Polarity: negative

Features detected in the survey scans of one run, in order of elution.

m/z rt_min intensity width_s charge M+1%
544.244 3.27 4.1e7 3 1 25
326.208 3.27 8.5e6 5 1 19
441.199 3.28 6.6e7 3 1 21
505.197 3.28 5.8e7 3 1 25
546.734 3.28 1.8e7 3 2 56
269.114 3.28 8.6e6 4 1 14
545.282 3.29 4.8e7 5 1 29
330.203 3.32 2.4e7 3 1 17
286.177 3.32 1.2e7 3 1 14
453.199 3.32 6.4e7 4 1 24
696.394 3.32 1.3e7 4 1 35
545.235 3.33 1.1e7 3 1 34
523.252 3.36 1.0e8 4 1 28
298.141 3.36 2.1e7 4 1 14
574.254 3.36 9.1e6 3 1 27
427.183 3.37 1.5e7 4 1 21
121.029 3.40 7.3e6 11 1 10
328.188 3.40 1.4e7 3 1 16
197.129 3.40 1.1e7 3 1 11
241.119 3.41 9.2e7 4 1 14
356.146 3.41 3.2e7 4 1 18
595.273 3.42 2.7e7 3 1 30
358.198 3.43 7.8e6 4 1 19
576.234 3.44 3.7e7 3 1 26
746.355 3.44 1.7e7 4 1 42
448.230 3.44 1.0e7 3 1 25
229.119 3.45 8.3e6 4 1 11
259.130 3.45 7.8e6 4 1 12
425.240 3.48 2.0e7 4 1 22
326.172 3.48 8.7e7 3 1 19
558.257 3.48 1.3e7 6 1 31
358.181 3.48 9.0e6 3 1 17
328.151 3.48 8.5e6 5 1 16
626.315 3.49 9.9e6 7 1 33
409.246 3.50 8.0e6 4 1 24
541.215 3.52 1.6e7 3 1 27
543.690 3.52 1.0e7 4 2 46
646.258 3.53 1.5e7 8 1 32
812.442 3.53 7.7e6 7 1 46
157.050 3.56 1.3e7 5 1 9
544.244 3.56 1.2e7 4 1 27
328.188 3.57 1.5e7 4 1 17
397.245 3.57 1.3e7 4 1 22
686.336 3.57 2.3e7 3 1 32
395.193 3.58 1.5e8 4 1 22
312.157 3.58 7.2e6 4 1 15
91.003 3.59 3.4e7 20 - -
427.219 3.59 1.5e7 3 1 17
866.390 3.60 1.8e7 3 1 38
546.290 3.60 1.0e7 6 1 33
409.245 3.60 1.0e7 3 1 19
640.331 3.61 3.0e7 3 1 33
241.119 3.61 3.4e8 3 1 13
197.129 3.61 4.4e7 3 1 12
483.246 3.61 4.0e7 3 1 25
341.044 3.61 9.6e6 5 1 18
542.246 3.63 3.4e7 4 1 27
200.092 3.63 2.8e7 9 - -
244.083 3.63 2.3e7 10 1 12
429.218 3.64 8.9e6 3 1 24
545.283 3.65 2.3e7 4 - -
757.356 3.65 8.1e6 3 1 39
370.162 3.65 7.6e7 3 1 19
91.003 3.65 3.3e7 130 - -
489.272 3.65 7.7e6 3 1 34
650.388 3.66 1.7e8 3 1 37
811.421 3.66 5.3e7 3 1 40
345.130 3.67 1.3e7 8 1 16
425.240 3.68 3.9e7 3 1 23
501.256 3.69 3.0e7 3 1 26
511.288 3.69 8.6e6 4 1 26
715.279 3.73 1.7e7 3 1 32
431.230 3.73 8.8e6 4 1 23
489.235 3.73 6.6e7 4 1 29
158.081 3.73 2.0e7 5 1 8
659.308 3.73 1.2e7 5 1 34
485.261 3.73 7.7e6 3 1 22
541.215 3.74 8.7e6 4 1 25
340.224 3.75 1.4e7 4 1 18
283.130 3.77 1.5e7 4 1 14
642.289 3.77 8.5e6 3 1 34
187.006 3.77 2.8e7 8 1 8
459.228 3.78 9.1e7 4 1 24
551.283 3.78 1.4e7 4 1 29
417.218 3.80 6.6e7 3 1 21
633.325 3.81 2.0e7 8 1 34
425.241 3.81 2.6e7 5 1 23
563.140 3.81 7.7e6 4 1 25
131.070 3.84 1.1e8 4 1 8
214.108 3.84 1.5e7 3 1 11
770.405 3.84 9.0e6 4 1 39
425.277 3.86 3.6e7 3 1 23
551.320 3.86 2.7e7 3 1 31
574.336 3.86 6.4e7 7 1 32
657.325 3.86 3.9e7 5 1 37
230.103 3.87 1.1e7 4 1 13
512.272 3.87 9.1e6 4 1 30
473.207 3.88 2.9e8 4 1 25
275.104 3.90 8.4e7 4 1 17
172.097 3.91 3.2e7 3 1 10
202.108 3.91 2.8e7 3 1 11
516.183 3.93 6.8e7 7 1 25
192.066 3.93 1.6e7 4 1 11
560.275 3.95 1.4e8 4 1 30
373.125 3.95 1.3e7 9 1 17
630.299 3.96 3.4e7 4 1 32
774.331 3.98 1.0e8 4 1 42
372.156 4.00 1.4e7 4 1 24
526.233 4.00 1.2e7 3 1 24
489.271 4.02 1.4e8 4 1 30
682.377 4.03 1.0e8 3 1 38
165.055 4.04 1.4e8 4 1 12
147.044 4.04 1.2e7 4 1 12
512.272 4.05 5.7e7 4 1 28
329.135 4.05 1.6e7 8 1 15
119.049 4.05 1.0e7 5 1 9
314.115 4.06 4.8e7 4 - -
163.039 4.08 1.2e7 4 1 11
328.188 4.09 4.7e7 3 1 17
338.172 4.09 1.3e7 6 1 19
283.130 4.10 4.7e7 4 1 15
206.082 4.10 2.3e7 4 1 13
372.214 4.11 7.9e6 4 1 19
189.076 4.12 1.3e7 4 1 10
340.188 4.13 1.7e7 3 1 18
236.093 4.13 7.0e6 3 1 13
753.379 4.16 4.8e7 4 1 39
728.345 4.16 4.3e7 4 1 43
494.261 4.20 2.6e8 4 1 28
643.313 4.21 1.1e8 4 1 35
303.051 4.21 5.3e7 5 1 17
666.347 4.22 7.8e7 4 1 38
202.108 4.24 1.8e7 4 1 11
751.363 4.26 4.2e7 3 1 40
343.151 4.27 5.2e7 8 1 18
299.161 4.28 1.4e7 8 1 14
136.039 4.28 8.3e6 4 1 8
561.278 4.28 7.8e6 4 1 26
437.277 4.29 1.1e7 5 1 23
708.394 4.29 7.4e6 3 1 39
615.315 4.30 1.4e7 4 1 34
298.130 4.33 1.7e7 4 1 15
340.188 4.34 1.8e7 4 1 18
374.208 4.34 9.9e6 3 1 21
632.297 4.35 7.6e6 4 1 35
471.282 4.36 1.5e7 3 1 24
629.330 4.36 7.4e6 4 1 34
556.314 4.37 9.8e6 5 1 31
551.320 4.40 1.6e7 5 1 29
236.093 4.41 1.5e7 4 1 13
244.083 4.41 8.0e6 8 1 10
657.325 4.42 5.7e7 3 1 39
749.351 4.43 8.9e7 4 1 45
699.320 4.46 1.4e7 3 1 34
503.287 4.48 6.4e7 3 1 31
634.324 4.52 1.5e7 4 1 38
214.108 4.55 1.1e7 10 1 12
258.098 4.56 1.6e7 9 1 12
999.515 4.56 8.6e6 4 1 58
745.324 4.56 8.3e6 5 1 42
186.113 4.56 7.4e6 4 1 10
1006.558 4.59 2.9e7 3 1 54
217.017 4.61 8.5e6 7 1 9
178.050 4.65 1.2e7 4 1 11
471.261 4.65 1.2e7 3 1 28
217.108 4.65 9.4e6 4 1 11
756.394 4.70 8.9e7 4 1 45
713.337 4.71 7.3e6 3 1 33
687.420 4.73 2.2e7 6 1 40
690.336 4.75 1.3e7 4 1 42
602.286 4.79 1.4e7 4 1 29
696.394 4.79 8.0e6 4 1 41
528.282 4.80 2.0e8 4 1 32
425.241 4.80 1.5e7 3 1 23
1023.552 4.83 1.2e7 4 1 60
625.302 4.91 2.9e7 3 1 33
287.150 4.93 9.6e6 3 1 15
354.203 4.95 2.3e7 4 1 19
819.424 4.96 2.6e8 4 1 45
795.462 4.96 7.9e6 4 1 45
181.050 4.97 9.7e6 4 1 12
793.410 4.98 4.6e7 3 1 42
612.288 5.02 7.8e7 4 1 34
685.318 5.08 2.4e7 4 2 74
861.415 5.11 8.1e6 4 1 50
187.097 5.12 6.0e7 4 1 11
459.228 5.15 9.8e6 4 1 25
345.228 5.22 1.1e7 4 1 19
243.124 5.25 7.9e6 4 1 13
483.246 5.27 1.3e7 4 1 27
550.361 5.30 4.5e7 3 1 32
456.181 5.30 4.3e7 3 1 23
287.056 5.32 2.2e7 3 1 17
960.483 5.32 1.2e7 3 1 53
887.467 5.33 2.6e7 4 1 53
200.129 5.34 1.2e7 3 1 11
238.109 5.37 1.1e7 3 1 12
272.093 5.40 7.7e6 2 1 19
234.114 5.41 1.9e7 3 1 16
582.315 5.41 1.7e7 2 1 31
